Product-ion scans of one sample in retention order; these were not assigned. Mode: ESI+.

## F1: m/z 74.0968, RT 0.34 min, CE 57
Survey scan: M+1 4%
above 30% of base peak: 74.0969
below 10%: 66.5190, 52.2012

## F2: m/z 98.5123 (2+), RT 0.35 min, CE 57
above 30% of base peak: 87.0045, 72.9377, 56.9428
10-30%: 131.9744, 113.9641, 90.9480, 57.9354, 55.9350
below 10%: 117.2451, 112.7040, 108.9590, 96.0098, 73.9385, 57.9432

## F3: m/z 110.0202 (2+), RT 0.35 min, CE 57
above 30% of base peak: 113.9637, 87.0045
10-30%: 131.9744, 96.0096, 72.9376
below 10%: 172.9843, 90.9482, 59.6159, 52.6433

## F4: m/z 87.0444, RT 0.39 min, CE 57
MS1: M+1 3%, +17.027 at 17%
above 30% of base peak: 87.0445
below 10%: 72.6481, 53.8974

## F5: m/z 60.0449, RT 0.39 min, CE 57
above 30% of base peak: 60.0450
below 10%: 60.0814, 59.9216

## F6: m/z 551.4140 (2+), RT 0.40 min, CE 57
above 30% of base peak: 505.2820, 431.2447, 413.2363, 357.2094, 341.3051, 313.2739, 267.2682, 164.9846, 146.9739, 95.0860, 90.9481, 85.1016, 81.0703
10-30%: 385.2042, 375.2205, 239.2373, 109.1017, 88.9687

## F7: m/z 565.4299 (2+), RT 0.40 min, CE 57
above 30% of base peak: 505.2825, 431.2458, 413.2348, 357.2090, 341.3053, 267.2686, 164.9847, 95.0858
10-30%: 487.2734, 399.7192, 386.2767, 375.2188, 146.9742, 109.1016, 90.9480, 85.1016, 83.0862, 81.0703

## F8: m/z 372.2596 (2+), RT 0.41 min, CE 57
above 30% of base peak: 431.2454, 403.2143, 164.9845, 146.9742, 109.1014, 95.0857, 90.9483, 81.0704, 72.9377, 71.0861, 70.9586, 57.0705
10-30%: 459.2418, 341.3052, 302.5194, 239.0217, 88.9690, 67.0547

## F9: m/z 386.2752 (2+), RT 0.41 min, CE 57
above 30% of base peak: 487.2710, 431.2456, 413.2319, 348.1909, 330.1810, 164.9844, 161.9794, 160.9948, 146.9738, 102.0123, 95.0861, 84.9863, 72.9378, 71.0861, 70.9584, 67.0549, 57.0705
10-30%: 90.9484

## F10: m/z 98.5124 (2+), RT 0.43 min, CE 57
above 30% of base peak: 87.0044, 72.9376, 56.9428, 55.9349
10-30%: 131.9742, 113.9638, 90.9480, 73.9380, 70.0655, 67.1759
below 10%: 116.0924, 68.5382, 59.3548, 57.9352, 53.9919

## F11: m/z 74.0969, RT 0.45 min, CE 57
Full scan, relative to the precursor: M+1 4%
above 30% of base peak: 74.0969
below 10%: 57.0706, 56.0501

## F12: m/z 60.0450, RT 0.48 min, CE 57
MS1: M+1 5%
above 30% of base peak: 60.0450
below 10%: 60.0814

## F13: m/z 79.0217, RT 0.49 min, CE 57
above 30% of base peak: 79.0217, 63.9983
10-30%: 61.0112
below 10%: 62.9905, 62.0190

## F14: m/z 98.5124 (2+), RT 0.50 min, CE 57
above 30% of base peak: 90.9483, 72.9376, 70.0657, 56.9429
10-30%: 131.9746, 113.9640, 87.0045, 57.9433, 57.9354, 55.9350, 55.0548
below 10%: 178.8024, 126.5940, 118.4581, 108.9586, 84.3193, 71.0691, 65.9080

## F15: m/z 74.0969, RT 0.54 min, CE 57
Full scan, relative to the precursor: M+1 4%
above 30% of base peak: 74.0970
below 10%: 57.0704, 57.0341, 56.0500

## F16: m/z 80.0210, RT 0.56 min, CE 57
above 30% of base peak: 80.0210, 65.0017, 64.9977, 63.9983, 62.0146
10-30%: 63.0224, 62.0106
below 10%: 63.0184, 62.9905

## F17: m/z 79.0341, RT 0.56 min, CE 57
above 30% of base peak: 63.9983
10-30%: 61.0112
below 10%: 62.9904, 62.0190

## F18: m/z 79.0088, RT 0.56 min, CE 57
above 30% of base peak: 63.9983
10-30%: 61.0112
below 10%: 62.9905, 62.0191

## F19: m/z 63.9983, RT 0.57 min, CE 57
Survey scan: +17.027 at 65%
above 30% of base peak: 63.9983
below 10%: 59.9670, 50.6410

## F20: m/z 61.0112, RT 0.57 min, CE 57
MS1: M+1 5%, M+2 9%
above 30% of base peak: 61.0113
below 10%: 59.9670

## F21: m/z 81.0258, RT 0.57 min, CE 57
above 30% of base peak: 65.9941
10-30%: 63.0070
below 10%: 64.9863, 64.0148

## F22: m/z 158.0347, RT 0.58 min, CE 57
above 30% of base peak: 80.0252, 79.0217
10-30%: 80.0209, 63.9984
below 10%: 140.0525, 107.0735, 95.0494, 94.0658, 65.0017, 64.9978, 62.0191, 62.0146, 61.0113

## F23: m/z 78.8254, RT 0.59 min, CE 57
above 30% of base peak: 63.9983
10-30%: 61.0112
below 10%: 62.9905, 62.0190

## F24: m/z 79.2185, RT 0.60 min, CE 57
above 30% of base peak: 63.9983
10-30%: 61.0112
below 10%: 62.9905, 62.0191

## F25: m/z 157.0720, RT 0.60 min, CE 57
above 30% of base peak: 79.0217
10-30%: 63.9983
below 10%: 61.0112

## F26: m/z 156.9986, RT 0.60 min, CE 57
above 30% of base peak: 79.0217
10-30%: 63.9983
below 10%: 61.0113

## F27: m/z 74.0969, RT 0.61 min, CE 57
above 30% of base peak: 74.0970
below 10%: 57.0705, 56.0502

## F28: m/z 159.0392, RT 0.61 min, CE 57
above 30% of base peak: 81.0175, 79.0217
10-30%: 65.9941, 63.9983
below 10%: 63.0070, 61.0112

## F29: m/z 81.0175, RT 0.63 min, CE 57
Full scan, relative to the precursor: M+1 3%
above 30% of base peak: 81.0175, 65.9941
10-30%: 63.0070
below 10%: 64.9863, 64.0149

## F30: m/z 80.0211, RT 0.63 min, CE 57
above 30% of base peak: 80.0250, 65.0017, 64.9977, 63.9983
10-30%: 80.0209, 62.0145, 62.0106
below 10%: 63.0224, 63.0184, 62.9905

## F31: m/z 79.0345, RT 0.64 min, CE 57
above 30% of base peak: 63.9983
10-30%: 61.0112
below 10%: 62.9905, 62.0190

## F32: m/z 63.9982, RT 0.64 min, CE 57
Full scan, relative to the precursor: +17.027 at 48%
above 30% of base peak: 63.9983
below 10%: 59.9670, 54.1107

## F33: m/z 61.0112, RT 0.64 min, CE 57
above 30% of base peak: 61.0113
below 10%: 54.5861

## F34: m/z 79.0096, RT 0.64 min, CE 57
above 30% of base peak: 63.9983
10-30%: 61.0112
below 10%: 62.9905, 62.0191

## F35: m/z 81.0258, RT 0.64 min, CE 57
above 30% of base peak: 65.9941
10-30%: 63.0070
below 10%: 64.9863, 64.0148

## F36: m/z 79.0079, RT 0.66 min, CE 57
above 30% of base peak: 63.9983
10-30%: 61.0112
below 10%: 62.9905, 62.0191

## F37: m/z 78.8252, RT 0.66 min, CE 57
above 30% of base peak: 63.9983
10-30%: 61.0113
below 10%: 62.9905, 62.0191

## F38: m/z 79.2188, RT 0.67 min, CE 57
above 30% of base peak: 63.9983
10-30%: 61.0113
below 10%: 62.9905, 62.0191

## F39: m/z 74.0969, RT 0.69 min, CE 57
above 30% of base peak: 74.0970
below 10%: 57.0705, 57.0342, 56.0501

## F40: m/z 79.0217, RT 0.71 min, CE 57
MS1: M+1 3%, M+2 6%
above 30% of base peak: 79.0217, 63.9983
10-30%: 61.0113
below 10%: 62.9905, 62.0191

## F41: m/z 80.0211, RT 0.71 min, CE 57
above 30% of base peak: 80.0210, 65.0017, 64.9977, 63.9983, 62.0146
10-30%: 63.0224, 62.0106
below 10%: 63.0185, 62.9905

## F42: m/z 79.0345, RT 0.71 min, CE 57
above 30% of base peak: 63.9983
10-30%: 61.0113
below 10%: 62.9905, 62.0191

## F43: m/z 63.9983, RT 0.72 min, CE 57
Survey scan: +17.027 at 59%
above 30% of base peak: 63.9983
below 10%: 62.1632, 59.9669

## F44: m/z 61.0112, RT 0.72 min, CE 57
above 30% of base peak: 61.0112
below 10%: 50.4866

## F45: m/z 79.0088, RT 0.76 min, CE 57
above 30% of base peak: 63.9983
10-30%: 61.0112
below 10%: 62.9905, 62.0191

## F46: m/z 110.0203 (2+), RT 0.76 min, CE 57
above 30% of base peak: 100.0808, 87.0044, 58.0705
10-30%: 131.9741, 113.9635, 112.0391, 96.0092, 82.0702, 82.0652, 67.0419, 65.0388
below 10%: 166.1867, 107.5666, 92.0493, 75.8109, 72.9375, 57.6898, 51.0233

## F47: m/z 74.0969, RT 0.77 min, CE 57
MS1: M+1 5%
above 30% of base peak: 74.0969
below 10%: 57.0705, 56.0500

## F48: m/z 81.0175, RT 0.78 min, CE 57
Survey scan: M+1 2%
above 30% of base peak: 81.0175, 65.9941
10-30%: 63.0070
below 10%: 64.9863, 64.0148

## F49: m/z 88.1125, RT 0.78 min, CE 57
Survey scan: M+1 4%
above 30% of base peak: 88.1125
10-30%: 71.0498, 70.0656
below 10%: 86.0067

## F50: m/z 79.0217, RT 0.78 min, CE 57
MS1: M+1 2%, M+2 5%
above 30% of base peak: 79.0217, 63.9983
10-30%: 61.0112
below 10%: 62.9905, 62.0191

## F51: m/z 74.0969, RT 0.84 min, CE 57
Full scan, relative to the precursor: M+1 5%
above 30% of base peak: 74.0970
below 10%: 57.0705, 56.0501

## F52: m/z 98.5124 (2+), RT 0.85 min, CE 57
above 30% of base peak: 90.9482, 72.9376, 56.9428, 56.0501, 55.9351
10-30%: 176.9549, 113.9650, 82.0295, 71.0608, 70.1873, 70.0659, 69.9558, 57.9705, 57.0454, 51.8112

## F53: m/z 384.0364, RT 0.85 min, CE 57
above 30% of base peak: 253.0796, 221.1075
10-30%: 279.0953, 247.1232, 210.0373, 209.0295, 196.0759, 139.0543
below 10%: 219.0917, 211.0325, 204.0814, 183.0266, 179.0598, 178.0654, 177.0574, 169.0649, 158.1178, 70.0657

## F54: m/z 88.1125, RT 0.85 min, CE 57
above 30% of base peak: 88.1125
below 10%: 70.0657, 60.0816, 60.0452

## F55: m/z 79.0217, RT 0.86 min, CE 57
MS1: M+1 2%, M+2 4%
above 30% of base peak: 79.0217, 63.9983
10-30%: 61.0112
below 10%: 62.9905, 62.0191

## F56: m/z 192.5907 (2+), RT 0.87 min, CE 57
above 30% of base peak: 210.0374, 161.5724, 113.1076
10-30%: 209.0296, 162.0740, 139.0542, 84.0813
below 10%: 219.0919, 211.0351, 201.0373, 196.0755, 183.0264, 174.0664, 145.5862, 84.0685, 70.0656, 58.0657, 56.0501

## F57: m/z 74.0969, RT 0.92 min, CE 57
above 30% of base peak: 74.0970
below 10%: 57.0704, 57.0340, 56.0502

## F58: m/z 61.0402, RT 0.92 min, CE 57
above 30% of base peak: 61.0402
below 10%: 54.9617

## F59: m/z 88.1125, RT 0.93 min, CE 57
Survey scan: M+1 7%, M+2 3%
above 30% of base peak: 88.1125
below 10%: 78.9640, 73.8877, 70.0657, 60.0815

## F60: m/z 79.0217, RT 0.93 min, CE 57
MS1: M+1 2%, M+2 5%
above 30% of base peak: 79.0217, 63.9983
10-30%: 61.0112
below 10%: 62.9905, 62.0190

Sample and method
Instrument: Thermo Q Exactive HF hybrid Orbitrap
Preparation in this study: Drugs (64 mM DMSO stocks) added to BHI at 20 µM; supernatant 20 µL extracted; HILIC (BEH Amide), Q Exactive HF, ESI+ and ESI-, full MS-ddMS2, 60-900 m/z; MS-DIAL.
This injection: material: bacterial growth medium; treatment: Quetiapinefumarate; run type: medium control; medium: Brain Heart Infusion; dose: 20 µM
Dataset: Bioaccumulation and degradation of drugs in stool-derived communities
